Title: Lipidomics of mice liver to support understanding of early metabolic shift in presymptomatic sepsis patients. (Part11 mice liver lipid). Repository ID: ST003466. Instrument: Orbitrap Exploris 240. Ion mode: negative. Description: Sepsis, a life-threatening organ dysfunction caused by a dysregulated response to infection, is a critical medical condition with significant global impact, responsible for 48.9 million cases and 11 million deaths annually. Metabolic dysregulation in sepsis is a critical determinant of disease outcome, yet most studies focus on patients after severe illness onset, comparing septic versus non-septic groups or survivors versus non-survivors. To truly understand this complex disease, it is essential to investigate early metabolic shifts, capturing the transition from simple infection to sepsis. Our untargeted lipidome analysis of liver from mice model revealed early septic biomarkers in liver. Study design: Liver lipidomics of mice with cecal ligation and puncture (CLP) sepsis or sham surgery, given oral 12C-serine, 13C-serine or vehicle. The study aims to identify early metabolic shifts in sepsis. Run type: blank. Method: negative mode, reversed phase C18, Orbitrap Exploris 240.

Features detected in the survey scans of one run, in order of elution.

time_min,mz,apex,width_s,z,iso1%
11.39,352.854,6.7e4,5,-,-
11.39,200.859,5.1e4,4,-,-
11.39,577.806,3.4e4,9,-,-
11.39,550.797,3.2e4,19,-,-
11.39,205.988,2.7e4,15,-,-
11.39,770.735,2.7e4,8,-,-
11.41,273.827,3.0e4,11,-,-
11.41,826.753,2.9e4,7,-,-
11.41,227.494,2.9e4,25,-,-
11.41,219.862,2.6e4,10,-,-
11.43,526.849,3.3e4,11,-,-
11.43,832.766,3.2e4,19,-,-
11.43,436.816,3.2e4,21,-,-
11.43,616.224,2.9e4,7,-,-
11.44,227.894,4.7e4,5,-,-
11.44,362.934,4.3e4,10,-,-
11.44,420.840,4.1e4,6,-,-
11.44,275.824,3.6e4,4,-,-
11.44,690.843,3.4e4,82,-,-
11.44,227.795,3.4e4,7,-,-
11.44,216.846,3.1e4,15,-,-
11.44,516.819,2.8e4,6,-,-
11.45,590.835,2.9e4,12,-,-
11.45,388.875,2.7e4,61,-,-
11.45,509.879,2.6e4,28,-,-
11.47,289.938,5.9e4,39,-,-
11.47,317.892,3.0e4,33,-,-
11.47,784.765,2.9e4,8,-,-
11.47,544.840,2.9e4,15,-,-
11.47,706.757,2.7e4,9,-,-
11.49,418.071,3.4e4,25,-,-
11.50,692.779,3.3e4,3,-,-
11.50,452.862,3.3e4,48,-,-
11.50,520.832,3.3e4,6,-,-
11.50,842.795,3.3e4,7,-,-
11.50,548.852,2.7e4,13,-,-
11.53,440.828,2.7e4,13,-,-
11.54,328.881,3.3e4,27,-,-
11.54,440.909,2.6e4,37,-,-
11.55,587.836,2.9e4,5,-,-
11.55,698.792,2.7e4,14,-,-
11.56,690.777,3.5e4,11,-,-
11.56,374.846,3.2e4,23,-,-
11.56,619.787,2.7e4,8,-,-
11.57,718.786,3.6e4,10,-,-
11.57,504.804,2.8e4,7,-,-
11.60,200.859,7.8e4,3,-,-
11.60,496.103,2.8e4,46,-,-
11.60,639.839,2.6e4,19,-,-
11.62,311.875,3.0e4,29,-,-
11.62,227.495,2.8e4,17,-,-
11.65,592.837,5.4e4,33,-,-
11.65,344.885,3.4e4,35,-,-
11.65,515.115,2.9e4,11,-,-
11.65,774.746,2.9e4,30,-,-
11.66,306.859,3.4e4,57,-,-
11.66,706.760,3.2e4,7,-,-
11.67,690.778,4.6e4,5,-,-
11.68,200.859,6.7e4,3,-,-
11.68,227.795,5.4e4,3,-,-
11.68,227.894,4.8e4,10,-,-
11.68,433.871,4.5e4,8,-,-
11.68,618.783,3.5e4,12,-,-
11.68,275.824,2.7e4,22,-,-
11.68,273.827,2.6e4,5,-,-
11.69,371.901,3.2e4,24,-,-
11.69,826.752,2.6e4,23,-,-
11.71,476.851,2.8e4,9,-,-
11.73,836.778,3.9e4,64,-,-
11.73,676.799,2.6e4,17,-,-
11.74,463.896,3.2e4,15,-,-
11.75,650.801,4.1e4,50,-,-
11.75,208.936,3.2e4,5,-,-
11.75,217.850,3.1e4,47,-,-
11.75,900.690,2.6e4,5,-,-
11.78,280.905,4.4e4,10,-,-
11.78,320.848,2.7e4,8,-,-
11.79,520.832,3.4e4,11,-,-
11.79,656.809,2.9e4,33,-,-
11.79,684.827,2.8e4,5,-,-
11.81,535.289,2.7e4,29,-,-
11.82,616.224,3.4e4,11,-,-
11.82,784.768,2.8e4,7,-,-
11.82,556.807,2.7e4,15,-,-
11.82,548.851,2.6e4,12,-,-
11.83,441.892,3.9e4,21,-,-
11.83,328.904,2.9e4,19,-,-
11.84,362.940,4.0e4,8,-,-
11.84,544.839,2.9e4,13,-,-
11.84,526.848,2.7e4,22,-,-
11.84,556.867,2.7e4,4,-,-
11.85,842.733,2.8e4,3,-,-
11.86,492.831,4.8e4,21,-,-
11.87,257.955,3.3e4,65,-,-
11.87,284.856,2.7e4,9,-,-
11.88,630.804,3.2e4,50,-,-
11.89,587.838,2.8e4,6,-,-
11.89,300.003,2.8e4,47,-,-
11.90,706.760,3.9e4,16,-,-
11.92,764.780,4.2e4,15,-,-
